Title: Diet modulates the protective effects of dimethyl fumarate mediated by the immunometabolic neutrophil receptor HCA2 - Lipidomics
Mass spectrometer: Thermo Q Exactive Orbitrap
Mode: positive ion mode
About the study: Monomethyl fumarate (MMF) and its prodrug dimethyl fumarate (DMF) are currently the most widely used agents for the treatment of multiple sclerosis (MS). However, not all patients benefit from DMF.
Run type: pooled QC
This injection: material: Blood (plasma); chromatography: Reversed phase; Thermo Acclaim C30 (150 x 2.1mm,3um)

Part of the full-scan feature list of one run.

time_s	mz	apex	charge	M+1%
1190	573.4868	4.7e6	1	40
1190	891.6833	2.2e6	1	65
1190	912.7757	1.2e6	-	-
1190	1748.4790	2.9e5	-	-
1190	648.8908	2.7e5	-	-
1193	1728.4246	3.8e6	1	123
1193	1731.4365	1.5e6	-	-
1193	1723.4726	9.8e5	1	92
1193	1773.4919	7.2e5	-	-
1193	621.4872	4.9e5	-	-
1193	866.7788	3.2e5	-	-
1193	1079.6715	3.2e5	-	-
1193	545.4547	2.8e5	-	-
1193	787.6043	2.3e5	-	-
1193	810.5987	1.9e5	-	-
1195	938.7897	5.1e6	-	-
1195	1775.5033	4.5e6	1	128
1195	780.7067	3.5e6	1	52
1195	937.7949	3.2e6	-	-
1195	882.7536	2.9e6	1	66
1195	897.6993	1.9e6	-	-
1195	785.6612	1.6e6	1	43
1195	1105.6851	1.5e6	-	-
1195	940.7943	1.3e6	-	-
1195	571.4712	9.2e5	1	23
1195	887.7102	7.7e5	1	64
1195	958.7852	7.3e5	-	-
1195	1664.3965	6.9e5	1	109
1195	1037.6996	5.2e5	-	-
1195	888.7654	5.1e5	-	-
1195	1638.3821	4.7e5	1	103
1195	960.6864	4.7e5	-	-
1195	914.7802	4.7e5	1	84
1195	1017.7293	3.0e5	-	-
1195	784.8650	2.1e5	-	-
1195	743.5581	2.1e5	-	-
1195	633.6357	1.6e5	-	-
1198	1022.8156	4.1e6	1	68
1198	1572.4265	3.9e6	-	-
1198	1001.7549	2.8e6	1	71
1198	754.6906	2.3e6	1	63
1198	909.7732	1.9e6	-	-
1198	1749.4859	1.6e6	1	104
1198	759.6458	1.1e6	1	41
1198	649.5184	9.4e5	-	-
1198	1027.7737	9.2e5	1	63
1198	1439.4410	8.9e5	1	130
1198	913.7241	7.6e5	-	-
1198	738.6023	6.5e5	-	-
1198	902.8185	5.3e5	-	-
1198	1690.4096	4.6e5	-	-
1198	537.4861	4.3e5	-	-
1198	509.4553	3.4e5	-	-
1198	1692.4234	2.8e5	-	-
1198	919.8111	2.4e5	-	-
1201	967.7134	4.4e6	1	79
1201	597.4868	4.1e6	1	43
1201	853.7276	3.5e6	1	59
1201	1854.4710	3.0e6	1	151
1201	1880.4881	2.9e6	1	130
1201	806.7221	2.8e6	1	58
1201	988.8062	2.6e6	1	58
1201	1778.4365	2.5e6	1	144
1201	647.5021	2.3e6	1	52
1201	1799.5047	2.2e6	1	103
1201	1825.5165	2.0e6	1	128
1201	1019.7293	1.4e6	-	-
1201	987.8111	1.2e6	-	-
1201	1802.5155	1.1e6	-	-
1201	1774.4889	9.3e5	-	-
1201	1851.5273	9.3e5	1	63
1201	1849.5142	7.1e5	-	-
1201	1906.5017	5.4e5	1	113
1201	1156.7038	4.7e5	-	-
1201	871.6693	4.7e5	-	-
1201	871.8453	4.4e5	-	-
1201	1129.6863	4.4e5	-	-
1201	1823.5024	4.2e5	1	95
1201	1010.7023	3.8e5	-	-
1204	832.7378	2.5e6	1	62
1204	837.6933	1.3e6	1	40
1204	811.6775	1.3e6	1	55
1204	1767.4416	2.7e5	-	-
1206	256.2995	5.4e5	-	-
1206	914.7278	4.7e5	-	-
1206	913.7781	4.5e5	-	-
1209	1003.7704	5.0e6	1	69
1209	863.7097	4.3e6	1	59
1209	889.7257	3.1e6	1	61
1209	1742.4414	5.3e5	1	108
1209	562.4903	2.3e5	-	-
1211	1883.5052	1.5e6	-	-
1211	963.8093	1.4e6	-	-
1211	993.7290	8.4e5	-	-
1211	939.7406	7.3e5	1	68
1213	1699.4738	4.1e6	1	133
1213	926.7978	4.1e6	-	-
1213	906.7626	3.6e6	1	41
1213	964.8087	2.7e6	-	-
1213	1801.5157	2.1e6	1	121
1213	995.7306	1.6e6	1	57
1213	1827.5331	1.4e6	-	-
1213	1859.5041	9.3e5	-	-
1213	1075.9146	6.7e5	-	-
1213	587.5035	3.0e5	-	-
1216	1597.4271	4.3e6	1	121
1216	1652.3891	3.1e6	1	129
1216	934.7836	2.8e6	1	65
1216	467.4086	2.3e6	-	-
1216	841.6711	1.6e6	-	-
1216	960.7981	1.2e6	1	86
1216	862.7636	9.8e5	-	-
1219	1623.4417	5.0e6	1	124
1219	1725.4775	4.6e6	-	-
1219	1024.8307	3.6e6	1	72
1219	829.7279	3.1e6	1	67
1219	1751.5038	2.9e6	1	115
1224	940.8072	5.2e6	-	-
1224	1803.5369	4.3e6	1	122
1224	945.7139	4.1e6	1	58
1224	939.8111	3.8e6	-	-
1224	920.7165	3.8e6	-	-
1224	914.7921	3.7e6	1	53
1224	1777.5201	3.5e6	1	152
1224	1829.5515	2.3e6	1	112
1224	1081.6851	1.5e6	1	103
1224	1108.7053	1.1e6	-	-
1224	1175.6901	9.6e5	-	-
1224	1855.5627	9.1e5	1	146
1224	990.8260	8.1e5	-	-
1224	1149.6761	6.3e5	-	-
1224	383.3298	3.9e5	-	-
1227	1782.4650	5.0e6	1	155
1227	1834.5039	3.6e6	1	134
1227	649.5183	2.9e6	1	59
1227	1763.4909	1.1e6	-	-
1227	962.7007	6.9e5	-	-
1230	782.7226	4.6e6	1	57
1230	936.7990	3.3e6	1	69
1230	815.7814	2.5e6	-	-
1230	1694.4458	1.5e6	1	99
1230	1860.5135	1.4e6	1	102
1230	535.4718	9.2e5	-	-
1233	979.7693	4.8e6	1	76
1233	839.7098	4.7e6	1	59
1233	1005.7874	3.0e6	1	74
1233	813.6936	2.5e6	1	55
1233	787.6772	1.3e6	1	51
1233	561.4873	1.3e6	-	-
1233	915.7408	1.1e6	1	76
1233	537.4876	9.5e5	-	-
1233	970.7325	7.9e5	-	-
1233	653.5485	7.2e5	-	-
1235	1838.5277	3.7e6	1	55
1235	1746.4725	2.0e6	1	113
1235	563.5030	1.8e6	-	-
1235	1772.4904	1.7e6	-	-
1235	587.5031	1.0e6	-	-
1235	941.7561	8.6e5	-	-
1235	1887.5384	8.3e5	-	-
1238	981.7841	4.2e6	1	66
1238	907.7754	4.1e6	-	-
1238	1806.5555	4.0e6	-	-
1238	966.8211	2.6e6	-	-
1238	926.6652	2.3e6	-	-
1238	1077.9282	2.1e6	1	82
1238	917.7560	1.5e6	-	-
1241	857.8287	5.2e6	1	54
1241	1026.8464	2.6e6	1	68
1241	1664.4793	2.3e6	-	-
1241	1704.5063	2.0e6	-	-
1241	1690.4901	1.5e6	-	-
1244	870.8246	5.1e6	1	60
1244	1755.5373	4.0e6	1	106
1244	1730.5241	3.5e6	-	-
1244	812.7717	3.0e6	-	-
1244	521.4560	3.0e6	-	-
1244	1632.4244	2.3e6	-	-
1244	651.5343	2.1e6	1	48
1244	1051.9134	2.0e6	-	-
1244	1768.5414	1.9e6	-	-
1244	869.7003	1.6e6	-	-
1244	1833.5767	1.5e6	1	134
1244	1770.5466	1.0e6	-	-
1246	901.8971	3.8e6	-	-
1246	1813.5219	3.5e6	-	-
1246	495.4406	2.6e6	-	-
1246	1807.5659	2.1e6	1	172
1246	962.8165	1.4e6	-	-
1246	839.7463	9.3e5	-	-
1249	895.7163	4.2e6	1	69
1249	947.7271	4.1e6	1	65
1249	1002.8450	4.1e6	1	61
1249	629.5492	3.5e6	-	-
1249	941.8303	3.3e6	1	91
1249	973.7408	3.0e6	1	61
1249	900.6573	2.0e6	-	-
1249	1028.8600	9.9e5	-	-
1252	938.8157	4.2e6	-	-
1252	2092.5603	3.3e6	1	95
1252	921.7277	3.1e6	1	73
1252	1109.7212	8.3e5	-	-
1255	1814.5315	4.6e6	1	103
1255	563.5028	4.5e6	1	39
1255	1752.5116	1.9e6	-	-
1255	1840.5440	1.8e6	-	-
1255	1745.5462	1.5e6	-	-
1255	964.8321	1.4e6	1	65
1255	1837.6052	8.6e5	-	-
1257	841.7261	4.5e6	-	-
1257	693.5579	4.5e6	-	-
1257	983.8014	4.1e6	1	76
1257	589.5183	3.1e6	1	46
1257	537.4873	2.0e6	-	-
1260	754.7276	3.0e6	-	-
1260	1004.8627	2.8e6	1	73
1260	919.7712	2.8e6	1	59
1262	1285.1494	5.2e6	1	32
1262	1599.4001	4.5e6	1	132
1262	940.8305	3.8e6	-	-
1262	702.6176	2.2e6	1	57
1262	1817.5507	1.8e6	1	136
1262	858.7907	1.2e6	-	-
1262	1065.9333	1.1e6	1	78
1262	1812.6019	1.0e6	-	-
1265	1552.3248	5.2e6	1	104
1265	903.7456	3.2e6	-	-
1265	903.9134	3.1e6	-	-
1265	923.7456	2.6e6	1	71
1265	898.7338	2.6e6	-	-
1265	975.7609	2.2e6	-	-
1268	944.8398	3.0e6	-	-
1268	919.8286	2.6e6	1	38
1271	959.8031	4.9e6	1	59
1271	728.6347	4.0e6	-	-
1271	1524.3701	2.5e6	-	-
1271	1079.9459	2.2e6	1	64
1271	661.6682	4.8e5	-	-
1274	1550.3885	3.9e6	-	-
1274	1387.1986	2.5e6	1	101
1274	617.5493	1.3e6	-	-
1274	2016.7253	1.3e6	-	-
1274	367.3354	7.9e5	-	-
1276	1346.1761	5.0e6	-	-
1276	895.7716	4.1e6	1	72
1276	869.7591	3.0e6	1	44
1276	259.2415	2.8e6	-	-
1276	591.5350	2.6e6	1	46
1276	313.2882	2.2e6	-	-
1276	565.5182	1.7e6	-	-
1276	327.3036	1.3e6	-	-
1276	843.7407	9.4e5	-	-
1279	2715.3338	5.3e6	-	-
1279	808.7747	2.5e6	-	-
1279	2045.7565	1.8e6	-	-
1279	1436.1440	1.7e6	1	101
1279	861.8101	1.7e6	-	-
1279	921.7903	1.6e6	1	76
1279	1006.8779	1.3e6	1	94
1279	633.6356	7.2e5	-	-
1282	942.8489	4.4e6	1	64
1282	1351.2042	3.6e6	1	109
1282	834.7914	2.7e6	-	-
1282	1577.4173	2.4e6	-	-
1282	742.6476	2.4e6	-	-
1282	712.5491	1.4e6	-	-
1282	968.8649	1.3e6	-	-
1284	1556.3568	4.2e6	1	120
1284	961.8195	3.1e6	1	65
1284	1551.3956	2.3e6	-	-
1284	589.5548	2.2e6	-	-
1284	663.4539	1.3e6	-	-
1287	305.2469	2.5e6	-	-
1287	678.6189	2.3e6	-	-
1290	1301.1905	3.5e6	-	-
1290	273.2573	3.3e6	1	18
1290	1988.7837	1.3e6	-	-
1290	912.8386	7.4e5	-	-
1290	271.2414	5.0e5	-	-
1293	2619.3350	4.6e6	1	63
1293	1861.7298	4.0e6	-	-
1293	1211.1444	3.4e6	-	-
1293	257.2259	2.9e6	-	-
1293	313.2883	2.7e6	-	-
1293	259.2416	2.6e6	-	-
1293	2617.3300	2.6e6	-	-
1293	1920.7265	2.5e6	1	35
1293	2592.3160	2.4e6	-	-
1293	2567.2985	2.0e6	1	72
1293	614.5860	2.0e6	-	-
1293	724.6065	1.8e6	-	-
1293	2562.3412	1.6e6	-	-
1293	1242.1153	1.4e6	-	-
1296	866.8166	4.8e6	1	50
1296	944.8632	4.2e6	1	68
1296	1044.9549	3.4e6	1	37
1296	563.5397	2.2e6	-	-
1296	564.5428	1.4e6	-	-
1296	1864.6726	1.4e6	1	167
1296	2015.8132	1.2e6	1	152
1296	1244.1208	7.7e5	-	-
1296	689.6996	5.3e5	-	-
1298	836.8060	5.1e6	-	-
1298	810.7906	4.7e6	1	59
1298	591.5710	3.9e6	-	-
1298	537.5240	3.8e6	1	35
1298	1372.1893	3.7e6	1	110
1298	589.5552	3.5e6	1	47
1298	893.7932	2.3e6	1	59
1298	841.7616	2.3e6	-	-
1298	1952.7885	2.2e6	1	71
1298	1977.8006	2.0e6	1	164
1298	2023.7877	8.9e5	-	-
1298	924.8056	7.9e5	-	-
1298	941.8737	7.8e5	-	-
1298	664.4580	7.2e5	-	-
1298	996.8884	6.1e5	-	-
1301	1309.1644	4.6e6	-	-
1301	1983.7588	3.5e6	1	73
1301	867.7783	3.4e6	1	62
1301	914.8539	3.2e6	1	64
1301	1957.7447	3.0e6	-	-
1301	815.7458	2.6e6	-	-
1301	970.8794	2.5e6	1	71
1301	1360.1878	2.3e6	-	-
1301	654.6191	2.2e6	-	-
1301	919.8100	1.4e6	-	-
1301	1947.7484	6.4e5	-	-
1304	963.8361	5.1e6	1	62
1304	885.7892	3.2e6	-	-
1304	1279.1972	2.1e6	1	51
1304	607.5662	1.6e6	1	49
1304	1010.9032	8.6e5	1	70
1304	1999.7799	8.5e5	-	-
1304	659.5986	7.3e5	-	-
1307	989.8512	2.0e6	1	58
1309	1286.2458	2.8e6	1	99
1309	1350.2775	2.3e6	-	-
1309	1298.2458	1.1e6	-	-
1309	858.8285	1.0e6	-	-
1312	1025.9887	4.1e6	-	-
1312	920.8626	3.2e6	1	74
1312	658.6503	2.9e6	1	45
1312	2639.4734	2.5e6	1	163
1312	894.8481	2.3e6	1	63
1312	259.2415	2.2e6	-	-
1312	1327.1487	2.1e6	-	-
1312	331.5652	1.7e6	-	-
1312	331.8157	1.5e6	-	-
1312	386.3770	9.9e5	-	-
1312	832.8114	9.5e5	-	-
1312	2003.9048	9.4e5	-	-
1312	643.6017	7.8e5	-	-
1312	966.8884	4.5e5	-	-
1314	864.8369	5.2e6	1	51
1314	916.8681	4.9e6	1	64
1314	287.2727	4.2e6	1	21
1314	591.5706	3.7e6	1	43
1314	946.8789	3.6e6	1	54
1314	737.6944	2.8e6	1	70
1314	1327.1158	2.6e6	-	-
1314	1346.2478	2.5e6	1	47
1314	651.6061	2.4e6	1	45
1314	972.8956	2.3e6	1	72
1314	313.2882	2.2e6	-	-
1314	869.7938	1.7e6	-	-
1314	299.2726	7.9e5	-	-
1314	261.2569	6.7e5	-	-
1314	285.2567	5.8e5	-	-
1314	717.7301	4.8e5	-	-
1314	521.5104	4.7e5	-	-
1314	465.4481	3.7e5	-	-
1316	565.5546	4.7e6	-	-
1316	838.8219	3.1e6	1	66
1316	617.5860	2.5e6	1	39
1316	942.8828	1.6e6	1	67
1316	921.8236	1.1e6	-	-
1316	843.7774	1.1e6	1	71
1316	998.9116	7.3e5	1	69
1316	774.7971	2.7e5	-	-
1316	577.5743	2.3e5	-	-
1319	647.5740	2.9e6	1	56
1319	993.9369	2.5e6	1	76
1319	895.8088	2.0e6	1	65
1319	1271.2207	1.4e6	-	-
1319	1343.3018	8.6e5	-	-
1319	383.3318	5.6e5	-	-
1319	493.4822	3.0e5	-	-
1319	338.3426	3.0e5	-	-
1322	383.3666	3.9e6	-	-
1322	1281.2228	3.1e6	1	95
1322	1314.2805	2.3e6	-	-
1322	965.8524	1.8e6	1	71
1322	939.8353	1.6e6	1	57
1322	1936.7717	1.4e6	1	162
1322	991.8676	1.3e6	1	72
1322	914.8237	8.4e5	-	-
1322	1339.2076	7.5e5	1	59
1322	1265.1958	6.7e5	-	-
1322	688.6057	6.1e5	-	-
